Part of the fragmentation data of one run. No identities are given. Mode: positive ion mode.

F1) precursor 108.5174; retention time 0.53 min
{87.0043;100 96.0110;48 78.0035;36 86.0063;25 96.0330;13 97.9526;11 100.9419;10 80.9387;7}

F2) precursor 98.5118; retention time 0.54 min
{87.0027;100 96.0093;46 86.0089;41 80.0530;35}

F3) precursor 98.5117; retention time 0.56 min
{87.0034;100 96.0090;50 95.9845;10 95.0119;8 77.9978;6}

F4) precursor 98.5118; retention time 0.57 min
{87.0053;100 96.0072;66 77.9989;59 90.0086;23 90.9286;20 95.9884;20 78.9667;17}

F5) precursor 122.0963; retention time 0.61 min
{105.0709;100 99.9479;5}

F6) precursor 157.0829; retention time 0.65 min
{157.0839;100 106.9909;82 124.9975;27 128.9536;18 132.9702;17 133.9811;16 142.9886;14 97.0098;12 116.9753;12 147.0578;12}

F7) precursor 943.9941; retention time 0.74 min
{943.9886;100 398.9002;6 369.1765;5 750.6351;5 720.2385;5 439.4323;5 249.1028;5 690.7317;4 249.0506;4 478.9441;4}

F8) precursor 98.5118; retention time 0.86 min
{87.0043;100 96.0087;52 77.9986;21 88.0044;12 82.9927;10 81.0685;7}

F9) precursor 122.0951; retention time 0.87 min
{105.0678;100 122.0974;13 106.0709;10 88.9615;5 79.0539;4 117.0020;4 99.9479;3 109.9424;3}

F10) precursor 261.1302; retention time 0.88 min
{261.1294;100 222.9331;18 204.9432;13 228.1304;13 244.0897;13 185.0670;11 115.9784;9 118.0865;9 240.8807;9 187.0142;8}

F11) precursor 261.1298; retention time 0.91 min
{261.1329;100 237.9207;15 185.0639;14 205.0690;12 116.9952;12 236.8910;12 146.9354;11 190.0367;10 241.9491;10 231.1403;9}

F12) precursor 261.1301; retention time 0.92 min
{261.1311;100 218.9292;20 218.9864;14 134.9899;12 168.0393;11 203.1123;11 187.0324;10 201.9758;10 153.1080;10 252.9568;10}

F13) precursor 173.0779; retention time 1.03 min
{150.0149;100 132.0040;29 149.9341;29 84.9589;27 93.0298;15 130.9993;12 143.9985;12 86.0827;12 130.9523;12 162.0118;12}

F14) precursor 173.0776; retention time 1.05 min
{173.0798;100 150.0128;87 84.9584;30 132.0011;18 149.9358;18 167.9692;16 127.0793;12 151.0175;10 133.9715;9 117.9330;9}

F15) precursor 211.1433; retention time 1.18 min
{211.1460;100 183.1529;12 137.0731;10 153.0705;10 154.0824;9 155.1432;9 122.9675;7 151.1092;6 81.0713;6 183.0325;6}

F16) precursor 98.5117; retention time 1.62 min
{96.0087;100 87.0032;84 84.0156;12 90.9476;6}

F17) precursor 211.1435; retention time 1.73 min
{211.1463;100 183.1517;15 119.0469;15 103.0338;14 206.0255;13 158.9681;11 84.9592;10 143.9960;9 144.9596;8 186.9656;8}

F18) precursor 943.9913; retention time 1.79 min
{943.9879;100 126.0231;8 514.9197;8 524.9094;8 615.8565;8 522.8593;7 727.7172;7 503.6836;7 740.6154;7 504.0175;6}

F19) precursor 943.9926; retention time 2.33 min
{943.9925;100 545.9001;10 502.0569;9 367.9958;9 217.0471;8 246.9711;8 80.9478;7 707.4040;7 498.7639;6 757.8901;6}

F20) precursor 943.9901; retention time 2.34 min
{943.9963;100 739.6984;11 517.1240;11 333.1632;9 634.7764;9 130.9989;8 538.6122;8 803.9640;8 487.7877;8 615.4861;8}

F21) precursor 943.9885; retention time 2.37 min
{943.9929;100 601.6770;12 375.8175;8 589.2778;8 331.0572;7 482.2677;6 830.5423;6 223.1293;6 301.0759;6 361.8562;6}

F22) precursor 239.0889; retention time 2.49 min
{239.0867;100 217.0083;14 85.0213;13 208.0009;13 107.0835;10 128.9824;10 179.1415;9 111.0829;9 232.9443;9 125.0064;8}

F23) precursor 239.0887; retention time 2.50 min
{239.0873;100 106.0131;13 211.0421;9 218.0344;9 92.0517;8 112.9903;8 188.9712;8 144.0654;7 167.9631;7 232.0609;7}

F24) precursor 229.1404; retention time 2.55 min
{229.1410;100 161.0189;16 84.9615;15 181.0989;15 204.9606;15 156.9775;13 155.0430;12 172.9608;10 186.1812;9 211.0958;9}

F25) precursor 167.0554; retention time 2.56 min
{149.0438;100 167.0532;60 84.9592;40 151.0235;37 116.0040;16 152.0218;13 133.0212;10 125.0247;10 143.9955;10 125.9835;9}

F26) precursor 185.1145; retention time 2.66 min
{185.1153;100 163.1144;10 155.1237;10 96.9904;9 106.9406;9 126.0303;9 143.9981;9 109.0638;8 133.9806;7 116.0023;7}

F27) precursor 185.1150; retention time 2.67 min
{185.1163;100 163.9382;24 121.0467;16 163.1160;16 162.0105;14 152.0593;13 121.0678;12 168.8689;12 127.0974;12 180.0229;12}

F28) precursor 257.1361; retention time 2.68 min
{257.1370;100 131.0030;20 245.1057;11 235.9319;11 127.1316;10 139.0987;10 160.0321;10 198.9781;9 195.9942;8 174.9861;8}

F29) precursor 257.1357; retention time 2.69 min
{257.1355;100 239.1551;14 197.1262;13 131.0209;13 179.0639;13 216.9333;12 221.9293;12 221.1187;10 184.9943;10 123.0825;9}

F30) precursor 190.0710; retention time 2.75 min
{167.0569;100 149.0480;27 133.0130;22 169.0351;20 109.1067;18 105.0681;14 117.0660;13 168.0489;13 107.0858;12 148.0808;12}

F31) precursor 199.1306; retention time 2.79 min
{199.1298;100 158.9602;25 174.9835;20 176.9737;18 116.9765;16 156.9803;16 192.9826;16 162.1067;13 172.0009;13 139.0601;11}

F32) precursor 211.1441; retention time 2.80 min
{211.1459;100 86.0936;11 114.0612;8 175.0987;8 149.0531;7 199.0948;7 115.0772;6 131.0108;6 165.0681;6 121.0304;5}

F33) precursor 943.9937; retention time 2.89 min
{944.0000;100 171.0754;15 749.7546;15 408.8682;15 178.9127;14 437.8003;13 494.8466;13 747.3079;13 177.0971;11 703.7198;11}

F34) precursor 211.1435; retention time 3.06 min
{211.1472;100 183.1501;26 165.0692;16 156.0637;15 198.0494;15 149.0108;14 196.1277;11 90.9090;10 186.9662;10 109.0674;10}

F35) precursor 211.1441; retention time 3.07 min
{211.1457;100 176.9765;16 191.9948;12 176.9995;10 113.0614;9 134.9406;9 183.1479;8 86.0893;8 156.0578;8 81.0353;8}

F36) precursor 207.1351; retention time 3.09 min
{207.1336;100 84.9577;19 102.9697;14 74.9303;13 165.0923;12 184.9858;12 171.0637;11 124.0482;11 149.0067;10 172.1191;10}

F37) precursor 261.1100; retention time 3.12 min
{261.1111;100 131.0021;12 200.0866;10 121.1012;8 149.0142;7 182.0184;7 203.8574;7 238.9791;7 177.0228;7 169.0993;6}

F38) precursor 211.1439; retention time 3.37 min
{211.1458;100 98.0601;17 186.9828;16 86.0968;15 183.1479;12 186.0070;12 144.0459;11 142.9859;11 131.0029;10 171.9617;10}

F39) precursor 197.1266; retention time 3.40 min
{197.1271;100 89.9671;13 147.0570;11 180.1011;9 115.0873;9 174.9692;9 164.9951;8 171.0343;8 158.9713;7 98.0566;6}

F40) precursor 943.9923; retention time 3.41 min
{943.9944;100 435.7479;10 147.9664;8 369.9408;7 149.0959;6 261.0886;6 402.8568;5 701.8163;5 391.1380;5 595.2632;5}

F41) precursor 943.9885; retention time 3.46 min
{943.9898;100 850.9485;14 198.1222;11 558.0396;11 150.9425;11 644.0228;11 716.8330;10 247.1665;10 332.9817;10 142.9351;9}

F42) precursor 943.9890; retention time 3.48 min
{943.9935;100 245.0819;14 759.7926;13 765.4898;10 190.9278;10 285.1367;10 343.8027;10 307.8723;9 211.0217;9 518.2159;9}

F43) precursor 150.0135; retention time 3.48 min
{121.0292;100 93.0316;39 90.9480;33 80.0224;25 117.0121;20 116.9703;17 104.0010;15 107.0482;10}

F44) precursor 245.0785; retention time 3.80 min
{245.0785;100 161.9787;8 148.1028;7 184.0740;7 223.0318;6 221.9997;6 212.9295;6 227.0859;6 79.0494;5 229.0001;5}

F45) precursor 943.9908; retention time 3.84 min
{943.9802;100 603.4711;13 179.1079;12 540.7067;12 302.9583;12 463.5229;12 788.3177;12 231.0355;11 372.8993;11 712.8221;11}

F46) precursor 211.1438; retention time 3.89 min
{211.1414;100 121.0990;12 151.1063;11 149.0100;10 173.9717;9 150.0817;8 163.0240;8 82.9444;8 107.0854;8 89.0548;7}

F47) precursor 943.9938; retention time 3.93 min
{943.9871;100 940.0322;18 223.9720;16 409.8764;16 335.9955;16 628.8318;15 534.7861;13 436.7375;13 578.9557;13 258.8957;12}

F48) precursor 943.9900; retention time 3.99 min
{944.0025;100 245.0770;23 903.1161;19 120.0732;14 793.0281;13 901.9431;13 902.9774;13 414.8546;12 359.2256;12 542.8277;12}

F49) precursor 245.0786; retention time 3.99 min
{245.0803;100 157.0219;13 152.0171;11 222.0028;9 186.8760;9 208.0757;8 204.2503;8 222.9712;8 153.9562;8 235.0695;8}

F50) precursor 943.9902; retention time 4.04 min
{943.9905;100 163.0073;18 364.4066;16 97.0623;16 198.8906;15 636.9217;15 698.1829;14 237.1153;12 412.0005;12 749.8112;12}

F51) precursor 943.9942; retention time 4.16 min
{412.2121;100 665.7669;94 207.0279;89 392.2953;89 606.6412;78 530.8084;75 246.1090;72 332.9398;72 544.9100;69 650.0923;69}

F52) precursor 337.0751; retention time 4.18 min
{337.0758;100 231.0563;20 280.1301;18 323.8676;16 331.1282;15 249.0536;12 290.8828;12 140.9964;11 335.2343;11 207.0348;10}

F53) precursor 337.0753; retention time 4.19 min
{337.0744;100 335.2151;3 274.0124;2 210.0793;2 223.0629;2 189.0063;2 247.0438;2 300.9297;2 335.1722;2 107.0500;2}

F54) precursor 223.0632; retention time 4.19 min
{223.0644;100 149.0227;78 209.0098;60 207.0289;48 190.9993;19 195.0033;17 177.0517;14 176.9795;13 160.9549;12 164.0270;11}

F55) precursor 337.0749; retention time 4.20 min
{337.0739;100 182.9183;6 205.1538;5 299.0615;5 302.9648;4 167.0273;3 123.1161;3 279.1386;3 162.9979;3 225.0394;3}

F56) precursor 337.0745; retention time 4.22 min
{337.0737;100 335.2155;7 149.0084;4 335.1142;4 277.1210;4 245.0753;4 317.2125;3 331.1201;3 167.0257;3 263.0122;2}

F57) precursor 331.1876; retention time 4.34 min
{331.1871;100 276.1654;19 329.2107;19 282.0038;11 187.0514;11 307.0691;10 153.0205;10 252.9221;10 202.9041;8 252.0625;8}

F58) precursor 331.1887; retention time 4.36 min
{331.1884;100 277.1670;15 260.1240;11 276.1621;11 234.9999;5 275.9782;5 299.0314;4 311.6668;4 139.0095;4 263.1643;4}

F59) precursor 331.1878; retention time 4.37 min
{331.1877;100 276.1523;12 329.2047;7 257.0644;6 260.1351;6 202.1213;6 245.1451;5 291.1556;5 234.1487;5 303.0788;4}

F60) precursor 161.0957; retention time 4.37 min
{161.0975;100 121.0644;24 145.0557;15 146.0698;13 119.9607;12 133.1041;11 147.0718;10}

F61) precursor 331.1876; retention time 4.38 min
{331.1868;100 301.0606;8 269.9995;7 276.1635;7 299.0544;7 329.2031;7 257.1899;7 260.1281;6 321.0169;6 173.9916;6}

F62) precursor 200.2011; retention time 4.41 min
{200.2030;100 88.0738;15 116.1070;11 158.9637;9 149.0155;6 132.9568;6 105.0036;5 154.9088;5 189.1288;5 115.9968;5}

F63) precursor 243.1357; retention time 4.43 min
{243.1350;100 203.0191;14 124.9881;13 228.9781;13 241.0267;11 143.0178;8 97.9724;8 137.9663;8 216.0302;7 154.0749;7}

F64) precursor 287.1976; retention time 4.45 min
{287.1951;100 223.1551;15 109.1026;13 245.0799;13 245.1392;13 221.9452;13 263.0020;12 177.0265;12 132.9619;11 195.0599;11}

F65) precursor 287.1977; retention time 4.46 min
{287.1957;100 227.1002;11 262.9120;10 209.0119;10 82.9435;9 157.0175;9 155.1093;9 199.0426;9 220.9877;8 243.0555;8}

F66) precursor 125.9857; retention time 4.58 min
{84.9600;100 86.0311;12 84.0629;10 102.9629;10 81.0328;9}

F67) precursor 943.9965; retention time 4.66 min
{943.9952;100 232.9272;11 245.0719;11 429.8384;10 338.7937;8 449.4992;8 754.4182;7 761.7200;7 264.7873;7 575.6380;7}

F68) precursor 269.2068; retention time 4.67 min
{269.2090;100 110.1037;14 97.1014;9 100.0881;8 209.1574;8 212.1046;7 116.0052;7 153.0383;7 209.0747;6 239.1921;6}

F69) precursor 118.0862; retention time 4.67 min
{118.0849;100 76.9246;11}

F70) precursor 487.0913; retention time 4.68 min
{487.0911;100 380.4205;6 295.0044;6 278.9753;5 113.0009;5 291.0327;5 225.0468;4 469.1239;4 226.0406;4 396.0187;4}

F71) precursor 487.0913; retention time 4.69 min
{487.0923;100 331.0460;6 348.0439;5 302.9893;5 229.9297;5 375.9005;5 285.9948;4 485.1582;4 141.1615;4 404.9183;4}

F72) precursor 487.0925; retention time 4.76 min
{487.0894;100 485.1138;15 338.3175;11 259.0047;10 339.3160;10 112.9795;9 130.8923;8 409.8577;8 179.0201;8 353.0555;7}

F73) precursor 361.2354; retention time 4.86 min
{361.2343;100 147.0112;10 298.2886;10 129.0495;9 123.0382;8 294.8936;7 243.0248;7 260.0998;6 344.9612;6 278.8854;6}

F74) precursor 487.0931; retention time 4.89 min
{487.0908;100 241.0752;4 285.8895;4 336.0504;4 399.2539;3 363.9319;3 485.1013;3 101.0959;3 157.0065;3 275.0770;3}

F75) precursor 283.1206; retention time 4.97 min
{225.0421;100 223.0618;82 241.0767;33 226.0417;32 207.0325;28 191.0027;25 227.0311;24 209.0132;22 224.0599;21 283.1185;16}

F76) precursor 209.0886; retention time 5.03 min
{170.9674;100 112.9872;89 143.0800;76 86.0942;71 127.0786;67 164.9602;67 179.0007;67 84.9563;64 95.0839;64 98.9749;60}

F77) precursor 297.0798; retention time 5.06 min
{283.0300;100 281.0546;88 267.0016;82 225.0431;52 209.0105;29 265.0098;26 164.9840;22 248.9921;21 284.0381;20 191.0022;18}

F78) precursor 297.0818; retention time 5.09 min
{267.0003;100 281.0488;90 225.0410;59 265.0180;54 284.0344;33 283.0357;32 226.0447;30 268.9973;30 248.9835;29 266.0174;29}

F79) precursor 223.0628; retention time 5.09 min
{223.0656;100 192.0007;35 209.0125;33 207.0283;29 149.0249;28 211.0078;27 190.9935;23 180.9591;16 130.0282;15 151.0249;14}

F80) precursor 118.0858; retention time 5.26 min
{118.0867;100 117.5314;13}

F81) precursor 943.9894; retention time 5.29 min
{943.9836;100 443.8934;13 179.9658;12 383.0504;10 392.0908;10 298.8132;10 549.1484;10 178.9035;9 388.7912;9 516.8564;9}

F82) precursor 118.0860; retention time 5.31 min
{118.0865;100 97.0105;10}

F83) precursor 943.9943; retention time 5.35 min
{943.9909;100 788.9332;21 277.0271;20 262.9684;14 555.1766;12 466.8763;11 96.9217;10 315.1511;10 812.0107;10 700.1091;10}

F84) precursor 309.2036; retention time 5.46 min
{309.2039;100 152.9533;5 254.1173;5 256.9449;4 229.1605;4 244.9257;4 200.0276;4 132.9776;3 139.0812;3 80.9435;3}

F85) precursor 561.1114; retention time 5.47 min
{561.1099;100 559.1305;2 268.0343;1 223.0643;1 225.0319;1 158.9976;1 279.9909;1 546.4305;1 289.0920;1 295.0049;1}

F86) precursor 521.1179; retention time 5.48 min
{225.0430;100 223.0643;98 299.0621;67 207.0330;35 281.0498;33 300.0614;30 209.0142;16 283.0322;13 301.0589;12 226.0482;12}

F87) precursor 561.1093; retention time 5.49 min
{561.1096;100 301.0607;1 559.1292;1 300.0655;1 299.0632;1 223.0656;1 227.0405;1}

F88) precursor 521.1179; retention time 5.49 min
{223.0645;100 225.0430;89 299.0628;76 207.0319;28 226.0411;24 281.0518;20 300.0596;18 224.0653;18 301.0591;15 190.9986;13}

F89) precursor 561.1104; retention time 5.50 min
{561.1099;100 273.3093;1 559.1238;1 301.0562;1 224.0592;1 202.0359;1 491.8661;1 419.9716;1 362.3618;1 559.1663;1}

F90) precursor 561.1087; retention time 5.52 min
{561.1082;100 559.1266;5 131.0011;4 247.9276;3 387.8665;3 397.0617;3 484.2677;3 282.9623;3 206.9900;2 111.0142;2}

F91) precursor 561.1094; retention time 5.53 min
{561.1116;100 559.1317;9 223.0676;4 373.1048;3 310.9670;3 80.9387;2 299.0532;2 482.9577;2 140.9110;2 323.0613;2}

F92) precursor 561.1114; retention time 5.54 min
{561.1091;100 559.1351;3 454.0361;2 212.0322;2 234.9978;2 457.9019;2 403.9584;2 417.8824;2 131.0056;2 225.0320;2}

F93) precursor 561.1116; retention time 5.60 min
{561.1107;100 559.1531;6 357.8773;3 152.9837;3 461.0429;3 341.8864;3 500.9201;3 125.0308;2 128.9194;2 229.0184;2}

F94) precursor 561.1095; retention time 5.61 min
{561.1108;100 559.1293;3 461.9588;1 414.1590;1 547.5145;1 552.0208;1 559.1711;1 288.9333;1 340.0874;1 430.9925;1}

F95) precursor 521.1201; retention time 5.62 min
{225.0422;100 223.0629;83 299.0627;62 209.0141;32 207.0331;32 226.0402;21 191.0004;20 224.0617;18 300.0642;17 227.0194;11}

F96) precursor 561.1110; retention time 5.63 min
{561.1094;100 289.0436;1 559.1415;1 205.9670;1 209.0106;1 113.0032;1 189.9878;1 223.0704;1 299.0598;1 558.1561;1}

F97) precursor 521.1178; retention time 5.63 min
{223.0643;100 225.0431;92 299.0609;83 224.0651;27 300.0645;24 226.0466;21 207.0308;20 191.0017;14 284.0356;14 209.0248;12}

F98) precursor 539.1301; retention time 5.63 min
{225.0426;100 223.0649;86 299.0628;61 355.0738;52 207.0341;23 209.0100;18 356.0699;15 226.0407;13 190.9988;13 224.0635;12}

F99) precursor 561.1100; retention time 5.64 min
{561.1097;100 559.1276;1 148.9115;1 228.0712;1 195.9927;1 253.0790;1 289.0424;1 484.1263;1 239.0045;1 271.0732;1}

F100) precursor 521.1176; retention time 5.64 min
{299.0605;100 225.0425;95 223.0650;66 207.0292;43 190.9995;34 209.0165;28 224.0619;26 300.0629;24 281.0539;21 226.0485;20}

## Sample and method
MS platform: maXis
Study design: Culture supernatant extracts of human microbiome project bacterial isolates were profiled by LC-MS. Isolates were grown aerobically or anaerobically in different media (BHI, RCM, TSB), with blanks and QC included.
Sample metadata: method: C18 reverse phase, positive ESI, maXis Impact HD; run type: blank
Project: HMP cultures full set
Repository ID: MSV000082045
